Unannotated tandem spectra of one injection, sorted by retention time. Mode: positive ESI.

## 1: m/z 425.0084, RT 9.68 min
>30%	229.134,405.271,407.251
5-30%	171.069,228.113,231.066,265.175,267.168,307.186,337.206,387.146,389.207,406.241,408.215

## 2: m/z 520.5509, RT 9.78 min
>30%	184.020,502.273
5-30%	503.355
<5%	184.956,501.230,504.239

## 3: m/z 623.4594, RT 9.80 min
>30%	369.103,423.192,477.239,495.205,551.145,569.182
5-30%	277.248,424.193,441.193,496.215,552.159,570.172
<5%	405.246,442.126

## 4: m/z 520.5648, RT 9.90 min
>30%	184.063,502.315,503.267
5-30%	504.335
<5%	185.038,365.088

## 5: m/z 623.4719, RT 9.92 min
>30%	369.127,423.166,495.213,532.091,551.122,569.207,604.246,604.991,606.379,607.415
5-30%	331.956,605.245,605.825,615.153

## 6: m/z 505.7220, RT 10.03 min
>30%	299.126,349.085
5-30%	300.132,337.248,348.101,350.069,351.107,444.157,447.221,486.283,486.869,488.272,489.254
<5%	487.246

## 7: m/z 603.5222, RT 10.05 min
>30%	217.116,251.119,277.126,327.117,335.091,353.138,369.028,371.132,397.089,411.128,473.132,491.154,584.423,585.214

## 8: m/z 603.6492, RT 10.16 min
>30%	217.098,371.099,397.178,427.055,558.576,583.862,584.393,585.237,585.448,586.015
5-30%	335.178,411.071,431.207,567.254

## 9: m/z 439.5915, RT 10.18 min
>30%	277.088,297.178,421.246
5-30%	163.198,271.130,275.049,298.188,310.266,315.113,327.105,383.246,403.210,422.220,423.321

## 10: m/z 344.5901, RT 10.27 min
>30%	102.082,120.074,300.323
5-30%	121.145,301.323
<5%	103.071,163.164,173.053,240.268,282.201,283.237,295.147,325.334,342.803

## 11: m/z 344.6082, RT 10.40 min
>30%	102.074,120.088,300.328
5-30%	121.160,212.903,240.205,241.122,244.900,255.179,284.038,292.991,297.854,308.002,327.132

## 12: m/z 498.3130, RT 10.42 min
>30%	480.347,481.325
5-30%	236.103
<5%	184.031,478.349,479.396,482.328

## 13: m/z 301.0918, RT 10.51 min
>30%	244.983
5-30%	170.866,225.120,246.048,281.210,282.127,283.158
<5%	165.897,213.022,215.084,236.801,240.981,279.990,284.218

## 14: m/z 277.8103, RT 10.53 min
>30%	149.031,241.162,259.168
5-30%	121.101,135.105,161.140,163.090,175.115,177.135,204.990,219.862,221.014,231.185,235.107

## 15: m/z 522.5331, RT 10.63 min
>30%	504.296
5-30%	184.027,505.302
<5%	506.281

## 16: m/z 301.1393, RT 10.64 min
>30%	153.123,189.022,244.977,278.765,281.195,283.051,299.368
5-30%	233.772,236.838,237.263,239.934,257.147,263.972,282.114

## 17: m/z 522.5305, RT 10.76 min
>30%	184.019,305.101,504.328,505.333
5-30%	184.156,391.188,437.102,441.131,461.296,468.991,498.562,503.023,503.304,506.336

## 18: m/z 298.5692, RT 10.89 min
>30%	279.191
5-30%	130.989,158.160,183.140,220.084,243.140,256.923,261.174,268.224,278.188,280.133,281.185,294.235
<5%	181.174

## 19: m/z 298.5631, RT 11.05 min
>30%	105.137,129.053,183.084,256.209,268.289,271.115,279.051,279.314,280.053,281.209
5-30%	173.021,174.985,258.802,273.803

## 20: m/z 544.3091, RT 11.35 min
>30%	377.289
5-30%	175.052,191.011,269.127,365.234,375.248,378.267,393.287,411.243
<5%	187.110,267.055,394.218,412.185,526.254

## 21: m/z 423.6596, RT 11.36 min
>30%	405.229
5-30%	163.103,243.043,259.128,273.202,274.171,281.174,283.123,297.088,299.179,335.185,339.123,381.269,406.263

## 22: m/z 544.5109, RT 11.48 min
>30%	377.282,378.239,393.236
5-30%	175.063,269.082,394.302,411.287,487.345,497.177,499.181,525.094,525.294,525.574,527.280

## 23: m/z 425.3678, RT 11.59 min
>30%	365.153,407.246
5-30%	281.134,297.172,309.102,363.224,366.152,379.205,389.212,395.206,405.219,406.297,408.306
<5%	213.087

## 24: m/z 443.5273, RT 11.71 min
>30%	153.065,205.134,407.264,425.251
5-30%	135.099,149.102,163.157,206.160,207.046,221.079,222.061,277.156,408.301,426.233

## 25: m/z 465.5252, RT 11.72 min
>30%	177.933,226.178,235.085,243.035,250.272,282.991,293.334,302.116,333.147,355.022,366.240,425.189,456.209
5-30%	404.084

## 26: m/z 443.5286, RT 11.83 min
>30%	301.091,407.258,425.260,426.242
5-30%	135.104,153.067,205.130,221.070,261.067,277.175,284.125,397.273,398.222,408.193

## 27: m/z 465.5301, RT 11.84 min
>30%	242.982,283.099,447.202,449.276
5-30%	133.071,177.014,229.140,239.019,339.053,391.463,395.116,407.221,437.338,446.165

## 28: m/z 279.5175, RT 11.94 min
>30%	109.129,123.100,137.156,223.069,243.133,261.166
5-30%	149.041,151.039,163.117,165.095,173.091,187.104,195.122,244.160

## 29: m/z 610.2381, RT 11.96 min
>30%	332.112
5-30%	330.095,331.125,333.104
<5%	226.012,235.979,284.020,301.032,309.992,312.052,314.093,326.066,328.026,427.224

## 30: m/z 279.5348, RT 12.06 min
>30%	109.106,123.127,137.134,149.098,151.163,173.086,223.085,243.156,261.173
5-30%	119.051,147.121,163.142,165.089,195.172

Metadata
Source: Fungi
Mass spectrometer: amaZon X
Preparation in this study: Crude extracts of fungal strains in pure culture analysed by UPLC-ESI-MS/MS on an amaZon X ion trap.
Method: UPLC-ESI-MS/MS, amaZon X
Setting: root endosphere isolate
Material: crude extract of pure fungal culture
Title: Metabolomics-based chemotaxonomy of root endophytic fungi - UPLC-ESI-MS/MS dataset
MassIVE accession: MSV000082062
